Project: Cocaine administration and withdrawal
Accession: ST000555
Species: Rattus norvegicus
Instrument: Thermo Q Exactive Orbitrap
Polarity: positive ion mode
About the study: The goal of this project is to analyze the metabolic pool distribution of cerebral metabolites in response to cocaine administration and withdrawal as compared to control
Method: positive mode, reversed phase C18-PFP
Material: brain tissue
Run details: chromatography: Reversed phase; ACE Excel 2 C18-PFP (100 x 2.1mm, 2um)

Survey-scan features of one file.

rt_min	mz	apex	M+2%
4.49	268.9	3.5e4	-
4.49	433.5	3.3e4	-
4.49	522.8	2.9e4	-
4.49	846.5	2.9e4	-
4.49	389.4	2.8e4	-
4.49	539.9	5.1e4	-
4.49	322.3	4.3e4	26
4.50	541.1	5.1e4	-
4.50	322.1	3.8e4	-
4.50	817.4	3.7e4	-
4.50	268.2	3.2e4	-
4.50	537.9	2.8e4	-
4.51	547.1	3.6e4	-
4.51	534.0	2.9e4	-
4.51	536.0	2.8e4	-
4.51	551.0	8.8e4	-
4.51	553.4	4.0e4	-
4.51	743.3	3.3e4	-
4.52	562.1	7.8e4	-
4.52	563.2	5.0e4	-
4.52	921.6	4.4e4	-
4.52	331.0	4.0e4	-
4.52	549.1	3.2e4	-
4.52	332.0	2.9e4	-
4.52	314.1	2.9e4	-
4.52	745.2	2.8e4	-
4.53	895.5	5.8e4	-
4.53	572.9	5.3e4	-
4.53	558.5	3.6e4	-
4.53	239.2	3.5e4	-
4.53	261.2	3.4e4	-
4.53	556.0	3.3e4	-
4.53	560.1	3.2e4	-
4.53	314.3	3.2e4	-
4.54	192.2	8.6e4	-
4.54	573.2	7.9e4	-
4.54	926.2	4.2e4	-
4.54	584.1	7.6e4	-
4.54	908.4	5.3e4	-
4.54	902.1	4.5e4	-
4.54	910.8	4.5e4	-
4.54	571.0	4.3e4	-
4.54	900.0	3.6e4	-
4.54	910.1	3.6e4	-
4.54	448.2	3.2e4	-
4.54	758.2	2.7e4	-
4.55	894.9	8.4e4	-
4.55	595.1	7.9e4	-
4.55	902.8	5.5e4	-
4.55	827.4	5.0e4	-
4.55	579.9	3.4e4	-
4.55	821.8	3.1e4	-
4.55	907.4	3.1e4	-
4.55	586.1	3.1e4	-
4.55	575.5	2.9e4	-
4.55	923.7	2.8e4	-
4.56	408.3	7.2e4	-
4.56	946.0	3.4e4	-
4.56	839.9	3.1e4	-
4.56	897.6	3.0e4	-
4.56	590.9	2.8e4	-
4.57	194.4	5.1e4	-
4.57	900.8	4.6e4	-
4.57	606.1	4.4e4	-
4.57	597.5	3.8e4	-
4.57	875.0	3.1e4	-
4.57	268.5	2.8e4	-
4.58	617.3	4.3e4	-
4.58	254.3	3.0e4	-
4.58	608.7	2.9e4	-
4.59	628.2	6.7e4	-
4.59	317.3	4.9e4	-
4.59	619.3	3.1e4	-
4.59	922.7	2.8e4	-
4.59	390.3	2.8e4	-
4.60	200.1	3.8e4	-
4.60	191.2	3.6e4	-
4.60	223.0	9.2e4	-
4.60	640.1	4.2e4	-
4.60	514.9	3.5e4	-
4.61	532.3	3.8e4	-
4.62	861.3	3.9e4	-
4.62	661.0	3.4e4	-
4.63	173.1	8.6e4	-
4.63	542.4	3.8e4	-
4.64	546.0	3.6e4	-
4.64	567.6	3.2e4	-
4.64	550.2	3.1e4	-
4.65	916.0	3.0e4	-
4.65	694.0	2.8e4	-
4.66	200.4	7.2e4	-
4.66	577.7	7.1e4	-
4.66	574.7	3.8e4	-
4.66	712.1	3.0e4	-
4.68	586.0	1.1e5	-
4.68	576.7	5.8e4	-
4.68	580.2	4.7e4	-
4.68	571.4	4.5e4	-
4.68	590.5	4.2e4	-
4.68	486.4	3.0e4	-
